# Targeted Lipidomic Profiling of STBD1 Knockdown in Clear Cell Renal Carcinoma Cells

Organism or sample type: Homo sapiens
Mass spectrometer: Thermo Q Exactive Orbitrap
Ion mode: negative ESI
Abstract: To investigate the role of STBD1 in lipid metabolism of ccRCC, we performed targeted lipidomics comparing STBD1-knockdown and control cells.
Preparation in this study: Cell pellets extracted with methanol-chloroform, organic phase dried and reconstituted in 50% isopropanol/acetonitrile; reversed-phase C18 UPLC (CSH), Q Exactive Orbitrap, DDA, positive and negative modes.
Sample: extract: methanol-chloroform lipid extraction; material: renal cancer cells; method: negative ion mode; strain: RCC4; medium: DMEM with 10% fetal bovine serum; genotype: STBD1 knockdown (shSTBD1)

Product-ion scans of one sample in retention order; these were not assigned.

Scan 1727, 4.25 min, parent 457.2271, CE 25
79.910/22.2, 99.924/39.4, 100.932/28.8, 101.035/23.6, 108.953/23.4, 115.919/100.0
116.927/53.8, 132.044/21.3, 333.779/25.6

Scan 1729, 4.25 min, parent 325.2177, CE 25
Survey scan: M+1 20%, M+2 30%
138.947/14.4, 253.277/13.8, 273.059/12.9, 325.216/100.0

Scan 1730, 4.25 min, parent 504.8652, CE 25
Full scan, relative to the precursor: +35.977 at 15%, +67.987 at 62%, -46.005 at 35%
164.926/100.0, 174.955/58.9, 434.019/54.3

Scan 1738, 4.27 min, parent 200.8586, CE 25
75.007/27.2, 90.073/10.8, 97.027/16.8, 121.987/10.4, 129.054/11.9, 139.112/46.7
143.107/15.6, 157.087/14.3, 183.102/13.3, 200.858/100.0

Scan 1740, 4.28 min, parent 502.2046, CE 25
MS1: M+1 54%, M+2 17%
80.086/87.5, 135.952/100.0, 195.837/92.2, 227.990/88.6

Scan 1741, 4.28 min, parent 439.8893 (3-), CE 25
81.602/42.4, 97.475/51.1, 225.098/39.6, 304.317/48.4, 329.620/33.2, 353.584/34.3
455.065/37.3, 580.350/100.0, 580.442/59.1

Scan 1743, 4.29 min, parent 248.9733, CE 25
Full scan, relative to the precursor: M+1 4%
112.984/1.0, 248.973/100.0

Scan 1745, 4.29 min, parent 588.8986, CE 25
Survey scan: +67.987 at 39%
79.145/60.7, 90.004/58.4, 97.476/100.0, 100.218/62.9, 105.332/65.6, 112.985/98.9
118.223/61.2, 167.512/73.1, 402.819/66.7

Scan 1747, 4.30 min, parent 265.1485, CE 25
87.101/10.2, 107.092/12.2, 109.043/10.0, 126.155/11.3, 151.085/10.3, 219.845/15.0
265.148/100.0

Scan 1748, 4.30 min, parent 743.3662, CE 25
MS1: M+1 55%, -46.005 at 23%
159.084/100.0, 326.365/30.6, 336.672/29.5, 557.709/32.0

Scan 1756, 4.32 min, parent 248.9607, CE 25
112.984/100.0

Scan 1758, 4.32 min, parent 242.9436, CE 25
80.992/4.8, 102.034/3.6, 120.921/3.9, 133.926/3.8, 146.961/36.4, 174.955/100.0
225.149/6.4, 225.901/4.2

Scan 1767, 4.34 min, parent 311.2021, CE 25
133.003/8.5, 146.960/13.7, 174.955/100.0

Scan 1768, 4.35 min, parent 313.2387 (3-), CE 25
75.007/100.0, 87.519/27.8, 97.479/50.6, 107.440/29.0, 120.932/30.1, 127.873/40.3
224.209/37.0, 244.896/37.6, 313.239/94.3, 369.183/36.9

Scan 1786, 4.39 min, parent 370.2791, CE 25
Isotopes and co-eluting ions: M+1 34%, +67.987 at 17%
79.875/51.2, 97.476/100.0, 99.298/54.9, 101.264/57.6, 175.480/58.0, 176.684/60.8

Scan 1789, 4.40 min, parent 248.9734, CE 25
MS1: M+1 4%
112.984/1.0, 248.973/100.0

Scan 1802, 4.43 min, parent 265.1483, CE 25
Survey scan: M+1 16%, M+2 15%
132.085/11.8, 172.853/11.3, 219.845/14.2, 265.148/100.0

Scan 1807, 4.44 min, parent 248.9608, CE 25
112.984/100.0

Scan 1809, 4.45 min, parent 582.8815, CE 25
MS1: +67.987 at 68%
97.477/51.0, 171.431/31.3, 174.955/100.0, 241.625/38.5, 242.943/99.9, 305.806/38.5

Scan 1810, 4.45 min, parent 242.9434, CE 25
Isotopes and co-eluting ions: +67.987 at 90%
139.147/3.7, 139.985/3.3, 146.961/33.9, 174.955/100.0, 225.149/6.7

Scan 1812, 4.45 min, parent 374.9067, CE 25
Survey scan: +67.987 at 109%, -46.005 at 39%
79.688/28.5, 97.476/69.5, 97.482/29.4, 102.955/100.0, 104.568/33.5, 112.984/36.5
139.044/25.9, 210.706/30.2

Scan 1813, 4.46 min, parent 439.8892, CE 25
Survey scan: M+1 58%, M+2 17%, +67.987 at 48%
138.169/41.2, 181.171/43.9, 235.925/100.0, 288.718/38.3

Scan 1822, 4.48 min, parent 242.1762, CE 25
137.967/12.7, 146.960/29.3, 156.016/11.4, 170.902/12.9, 174.955/99.8, 181.790/11.6
219.100/11.2, 242.176/100.0

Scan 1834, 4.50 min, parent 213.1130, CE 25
132.866/23.0, 151.112/29.2, 169.087/36.2, 169.122/47.0, 197.990/24.3, 213.113/100.0

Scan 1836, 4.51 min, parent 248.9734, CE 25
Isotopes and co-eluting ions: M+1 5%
112.984/1.1, 248.973/100.0

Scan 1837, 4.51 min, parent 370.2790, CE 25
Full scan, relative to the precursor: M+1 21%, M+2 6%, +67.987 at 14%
79.422/72.1, 97.481/91.2, 131.419/78.4, 146.329/74.1, 147.485/69.6, 166.923/100.0
349.295/91.3

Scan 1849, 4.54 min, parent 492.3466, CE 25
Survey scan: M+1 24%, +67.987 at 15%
75.917/15.4, 196.037/14.3, 405.050/15.8, 469.200/15.7, 492.347/100.0

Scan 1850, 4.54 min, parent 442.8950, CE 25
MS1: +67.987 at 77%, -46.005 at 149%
102.955/100.0, 252.043/36.0, 340.208/37.6, 400.208/38.1

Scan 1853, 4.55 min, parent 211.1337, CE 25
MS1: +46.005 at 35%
77.989/22.1, 167.107/28.3, 167.144/76.4, 182.955/42.7, 211.134/100.0

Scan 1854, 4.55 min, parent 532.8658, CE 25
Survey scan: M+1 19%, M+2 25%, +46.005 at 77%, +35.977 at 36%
97.478/100.0, 100.680/79.8, 192.927/86.0, 201.936/73.6, 205.650/84.0

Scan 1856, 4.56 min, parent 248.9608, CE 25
112.984/100.0

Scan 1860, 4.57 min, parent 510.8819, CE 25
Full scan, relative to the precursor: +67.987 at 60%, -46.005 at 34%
102.955/100.0, 170.944/36.1, 302.154/42.0, 303.021/35.1, 377.667/33.7, 497.288/32.1

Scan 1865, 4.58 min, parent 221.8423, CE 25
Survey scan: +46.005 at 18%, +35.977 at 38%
91.874/7.7, 117.065/7.7, 190.883/9.0, 219.168/7.8, 221.842/100.0

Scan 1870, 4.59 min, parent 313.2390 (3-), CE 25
75.007/77.5, 97.474/29.7, 97.480/42.5, 105.349/24.3, 111.981/24.6, 114.934/32.0
129.648/26.0, 141.761/24.7, 158.386/29.0, 177.543/23.6, 195.647/24.9, 211.355/28.2
244.895/36.6, 313.239/100.0, 578.646/34.6

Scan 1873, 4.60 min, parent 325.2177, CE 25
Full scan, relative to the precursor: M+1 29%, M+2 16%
78.997/13.1, 89.026/11.8, 110.133/11.1, 156.183/11.1, 273.977/12.4, 325.217/100.0

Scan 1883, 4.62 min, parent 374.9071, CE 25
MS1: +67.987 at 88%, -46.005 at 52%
81.768/19.7, 97.481/24.2, 102.955/100.0, 112.984/32.6, 187.761/18.5, 273.222/21.4

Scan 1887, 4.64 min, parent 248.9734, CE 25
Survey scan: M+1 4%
112.984/1.1, 248.973/100.0

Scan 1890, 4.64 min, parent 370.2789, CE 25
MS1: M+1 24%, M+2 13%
79.321/59.6, 97.479/100.0, 100.714/53.9, 133.238/52.5, 212.485/59.2

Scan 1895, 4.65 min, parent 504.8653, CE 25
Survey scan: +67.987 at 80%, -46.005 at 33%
96.058/82.1, 103.127/91.8, 119.098/100.0, 164.925/80.8, 174.956/91.4, 294.715/87.4
501.023/82.3

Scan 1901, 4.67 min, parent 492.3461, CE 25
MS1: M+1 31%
89.868/10.2, 95.824/9.6, 97.475/12.0, 97.480/11.6, 97.692/10.7, 103.258/11.2
117.722/9.5, 121.794/9.0, 149.705/9.1, 149.776/10.9, 150.784/9.3, 193.425/10.3
492.345/100.0

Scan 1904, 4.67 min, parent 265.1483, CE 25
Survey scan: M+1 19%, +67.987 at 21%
100.117/11.5, 131.925/10.6, 145.889/11.8, 204.872/11.4, 239.802/10.4, 265.148/100.0

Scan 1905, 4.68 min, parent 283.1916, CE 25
91.957/34.0, 122.880/35.0, 283.191/100.0

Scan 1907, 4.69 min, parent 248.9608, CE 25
112.984/100.0

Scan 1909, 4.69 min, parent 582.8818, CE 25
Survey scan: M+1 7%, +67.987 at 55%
83.903/40.2, 174.955/100.0, 214.174/36.7, 242.944/72.0, 346.038/43.1, 559.397/43.2

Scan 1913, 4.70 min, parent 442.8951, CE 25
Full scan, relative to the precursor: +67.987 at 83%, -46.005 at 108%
85.045/39.3, 102.955/100.0, 122.139/38.4, 126.002/43.2, 126.012/39.1, 222.880/39.4
238.932/57.3

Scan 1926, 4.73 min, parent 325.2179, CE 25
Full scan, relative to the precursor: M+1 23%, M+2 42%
90.463/20.2, 97.479/30.8, 189.196/17.9, 325.218/100.0

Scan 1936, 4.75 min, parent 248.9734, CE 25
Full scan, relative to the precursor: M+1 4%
112.984/1.2, 248.973/100.0

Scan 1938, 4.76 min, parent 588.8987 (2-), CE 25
96.134/27.5, 97.480/44.4, 97.655/28.0, 103.884/35.8, 112.984/93.7, 115.596/29.1
171.796/31.7, 228.300/33.6, 242.663/30.0, 243.569/32.4, 248.960/100.0, 259.958/30.7
316.946/37.2, 318.815/29.4, 442.883/35.6, 470.525/39.4, 1178.269/34.1

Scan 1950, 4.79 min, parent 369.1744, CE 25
116.927/25.2, 164.927/58.7, 174.956/13.6, 232.916/16.7, 254.193/13.7, 369.173/100.0

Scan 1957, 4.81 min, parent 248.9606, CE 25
112.984/100.0

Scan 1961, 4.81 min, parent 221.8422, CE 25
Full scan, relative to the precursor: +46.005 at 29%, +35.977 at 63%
83.153/8.7, 97.477/13.8, 163.326/8.8, 174.420/7.9, 221.842/100.0
